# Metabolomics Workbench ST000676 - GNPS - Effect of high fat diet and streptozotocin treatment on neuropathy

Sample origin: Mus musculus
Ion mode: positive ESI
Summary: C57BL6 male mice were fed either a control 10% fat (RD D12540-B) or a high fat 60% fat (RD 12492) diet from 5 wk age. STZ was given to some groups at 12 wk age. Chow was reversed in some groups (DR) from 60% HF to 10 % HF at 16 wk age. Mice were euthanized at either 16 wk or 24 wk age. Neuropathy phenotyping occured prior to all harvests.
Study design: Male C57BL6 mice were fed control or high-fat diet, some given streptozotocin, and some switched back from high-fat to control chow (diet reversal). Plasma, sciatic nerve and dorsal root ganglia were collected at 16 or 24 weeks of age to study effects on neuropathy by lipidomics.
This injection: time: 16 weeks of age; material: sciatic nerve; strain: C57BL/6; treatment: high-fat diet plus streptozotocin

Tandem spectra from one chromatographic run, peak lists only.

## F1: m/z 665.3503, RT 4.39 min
119.085	72
133.063	85
171.132	25
237.162	144
279.124	40
411.174	62
413.209	27
429.187	31
441.192	38
531.274	33
545.260	24
550.495	25
605.308	52
665.350	999

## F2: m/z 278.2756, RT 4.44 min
98.976	160
149.022	999
158.014	393
205.087	293
218.078	59
243.126	70

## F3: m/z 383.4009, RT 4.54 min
301.142	401
338.342	92
365.317	22
383.399	999

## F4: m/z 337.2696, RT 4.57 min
59.063	999
279.095	91
321.314	83
337.271	89

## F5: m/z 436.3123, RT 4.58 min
149.023	157
167.032	37
261.148	18
279.156	29
374.266	28
376.288	452
391.282	194
419.165	91
419.314	28
436.314	999

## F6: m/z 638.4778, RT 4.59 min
301.141	79
335.177	50
453.123	66
509.186	236
565.249	196
621.311	999

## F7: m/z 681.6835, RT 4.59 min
344.350	999
509.185	108
565.251	95
621.311	602
681.685	354

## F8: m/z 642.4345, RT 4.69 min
385.297	87
487.335	40
505.351	146
512.193	96
513.194	106
568.262	54
569.258	106
624.324	62
625.321	999
625.411	291
642.440	197

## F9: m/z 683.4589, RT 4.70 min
510.187	91
511.191	131
566.250	57
567.253	147
621.314	48
622.314	198
623.317	999

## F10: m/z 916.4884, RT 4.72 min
509.184	46
565.249	81
621.310	999
638.337	495
916.488	105

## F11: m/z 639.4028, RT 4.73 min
223.051	51
272.209	57
279.115	63
280.118	53
335.178	81
336.181	95
453.123	74
454.127	92
509.185	161
510.189	222
565.248	113
566.251	320
621.311	103
622.313	999

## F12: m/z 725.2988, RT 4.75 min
624.318	83
643.294	999
684.230	77
725.294	574

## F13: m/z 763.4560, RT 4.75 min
143.118	212
143.154	999
184.075	96
565.254	44
621.312	150
643.279	164
643.318	44
703.296	552
721.302	87
722.249	47
722.285	49
763.456	820

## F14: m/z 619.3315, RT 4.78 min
456.325	105
509.190	999

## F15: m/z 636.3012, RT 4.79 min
337.172	53
507.182	86
509.177	231
521.456	66
533.213	44
565.262	46
619.306	999
621.304	247
621.323	478
636.296	202
636.310	169

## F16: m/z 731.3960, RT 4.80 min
111.092	522
184.073	47
731.394	999

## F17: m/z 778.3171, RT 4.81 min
644.312	87
719.279	999
720.272	75
720.303	42
737.261	172
778.313	475

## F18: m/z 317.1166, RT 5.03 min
88.112	34
98.976	27
128.953	20
256.968	103
282.245	7
299.247	31
300.217	31
317.116	999

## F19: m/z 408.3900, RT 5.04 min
149.023	999
167.033	170
279.161	128
391.284	814
408.396	463

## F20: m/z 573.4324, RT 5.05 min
149.073	96
261.121	56
366.327	82
366.346	150
443.363	999
555.418	442
555.456	41
573.437	697

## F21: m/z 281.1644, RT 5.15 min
123.034	40
149.022	709
150.025	933
151.028	999
206.088	84
207.092	230
281.165	270

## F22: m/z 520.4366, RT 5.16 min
87.061	27
88.113	630
102.125	29
129.100	29
155.111	63
377.088	56
414.266	73
419.312	59
474.407	63
485.450	48
502.366	97
503.310	218
518.788	66
520.437	999

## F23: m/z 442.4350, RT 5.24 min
59.062	367
88.110	41
102.126	15
164.070	17
327.279	31
365.316	19
384.307	62
384.329	60
393.374	27
407.393	27
425.355	105
425.399	72
442.437	999

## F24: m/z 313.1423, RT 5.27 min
91.055	797
149.023	999
205.087	342
239.074	71
296.188	44
313.144	326

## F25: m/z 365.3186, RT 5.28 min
95.085	14
141.067	14
142.078	37
149.026	19
157.099	116
159.114	91
159.132	17
183.115	14
197.129	15
205.078	15
207.203	11
239.204	12
320.295	55
365.322	999

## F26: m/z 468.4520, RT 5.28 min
59.063	529
88.111	116
88.119	36
102.131	57
133.085	175
180.166	76
180.185	76
283.173	542
433.356	79
450.447	121
451.364	402
451.382	121
468.449	999

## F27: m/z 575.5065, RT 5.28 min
59.062	10
149.021	91
150.024	49
205.082	86
206.089	67
279.158	191
280.164	213
296.192	10
575.502	999

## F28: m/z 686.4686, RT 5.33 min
149.023	297
167.033	70
205.084	79
279.158	394
391.284	999
545.444	128
545.469	64
626.333	44
645.299	46
686.468	438

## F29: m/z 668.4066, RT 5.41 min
159.080	83
215.140	46
253.124	41
539.255	105
595.320	335
610.474	57
623.349	203
651.385	999

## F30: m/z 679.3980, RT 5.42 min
59.062	90
184.073	999
185.077	216
621.351	65
679.391	465

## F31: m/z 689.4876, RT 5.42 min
184.074	173
264.266	64
393.295	52
514.410	59
574.476	78
574.515	47
587.173	95
621.346	114
621.379	65
629.333	74
631.462	221
678.511	68
678.533	51
689.492	999

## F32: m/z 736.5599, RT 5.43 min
184.072	137
595.472	170
678.508	999

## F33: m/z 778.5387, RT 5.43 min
184.073	123
281.051	17
343.016	19
355.072	38
357.069	28
371.100	37
372.104	27
373.106	24
413.268	78
445.116	25
447.116	26
505.111	19
743.194	39
778.538	999

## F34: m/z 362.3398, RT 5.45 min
164.081	33
241.987	30
277.230	74
279.160	21
295.222	66
302.136	33
302.160	44
309.236	39
309.256	67
327.245	194
327.271	40
327.291	23
345.261	403
362.340	999

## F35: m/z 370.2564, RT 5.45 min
88.120	325
162.945	239
262.260	132
353.246	205
353.270	205
353.343	999
361.245	311
370.252	764

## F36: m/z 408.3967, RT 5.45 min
149.022	999
167.033	151
261.147	54
279.160	136
320.293	76
391.283	646
391.369	47
408.395	347

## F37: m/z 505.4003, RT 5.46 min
59.062	999
227.100	63
392.280	192
470.361	151
487.447	123

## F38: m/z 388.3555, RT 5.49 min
101.057	18
111.046	27
129.054	117
147.066	55
241.172	38
259.189	71
371.227	98
371.239	22
371.314	246
371.333	32
388.358	999

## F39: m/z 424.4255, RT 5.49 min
59.062	999
125.098	77
239.141	93
239.160	160
262.974	112
389.385	408
407.333	348
407.380	174
407.400	104
424.426	918

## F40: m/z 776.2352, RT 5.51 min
223.062	41
267.000	33
281.049	107
297.083	41
341.018	93
355.069	269
371.099	315
389.113	23
429.089	144
445.120	163
503.109	110
519.137	44
741.195	131
776.232	999

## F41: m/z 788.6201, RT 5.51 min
184.072	70
601.517	106
602.520	162
603.526	999
788.616	446

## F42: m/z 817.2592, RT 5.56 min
59.062	79
179.106	85
184.076	50
219.167	32
219.178	47
220.179	18
637.619	135
654.620	25
688.420	115
737.559	40
798.627	14
800.509	69
800.545	55
817.263	999

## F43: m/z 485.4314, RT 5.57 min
59.063	214
450.461	55
485.432	999

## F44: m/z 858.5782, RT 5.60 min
74.098	590
184.074	353
207.997	484
219.174	365
673.518	999
673.617	247
741.446	170
776.540	141
776.585	149
778.620	149
782.672	308
798.465	344
800.513	177
800.550	210

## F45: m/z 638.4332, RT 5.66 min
88.112	131
335.177	40
453.124	61
509.186	174
565.250	127
621.312	999
638.432	689

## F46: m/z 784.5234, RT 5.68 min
219.175	642
599.505	121
643.469	47
784.518	999

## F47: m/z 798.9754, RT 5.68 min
149.023	171
184.068	84
264.272	136
327.294	126
391.284	999
613.519	724
614.522	263
615.502	199
618.571	72
618.605	112
739.477	96
739.505	131
780.629	309
780.661	311

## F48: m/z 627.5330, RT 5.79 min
203.179	7
269.230	5
341.301	109
378.372	5
420.381	12
497.413	106
609.465	49
625.529	6
627.535	999

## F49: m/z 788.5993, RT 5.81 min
184.073	41
603.534	999
730.541	210

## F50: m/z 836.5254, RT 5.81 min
651.534	999
695.504	120

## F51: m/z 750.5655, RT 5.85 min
184.072	138
443.255	21
577.524	12
578.522	153
609.486	39
692.523	90
750.562	999

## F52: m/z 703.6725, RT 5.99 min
86.098	47
125.000	112
184.073	999
184.857	114
184.966	64
185.066	105
185.169	73
685.565	308
701.336	140

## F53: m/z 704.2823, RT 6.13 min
184.073	999
185.078	103
686.565	42

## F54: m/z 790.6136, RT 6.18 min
184.073	145
603.530	77
604.540	101
605.544	516
649.520	202
732.556	999

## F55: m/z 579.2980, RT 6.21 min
301.140	999
579.291	235

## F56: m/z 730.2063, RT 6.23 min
184.073	999
185.076	46

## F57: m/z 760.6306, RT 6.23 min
184.073	999
185.074	47
313.274	337
339.289	149
563.541	701
575.501	69
581.549	581
603.532	44
619.535	144

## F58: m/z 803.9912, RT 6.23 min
184.073	350
604.546	117
605.600	134
617.568	75
618.556	999
619.553	87
621.487	90
623.607	159
623.644	76
641.616	207
688.617	206
744.486	99
745.496	132
782.557	127

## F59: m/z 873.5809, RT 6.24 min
184.070	137
613.558	999
688.635	65
688.660	53
732.564	45
769.488	57
873.571	237

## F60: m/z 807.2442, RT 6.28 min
184.073	999
185.076	111
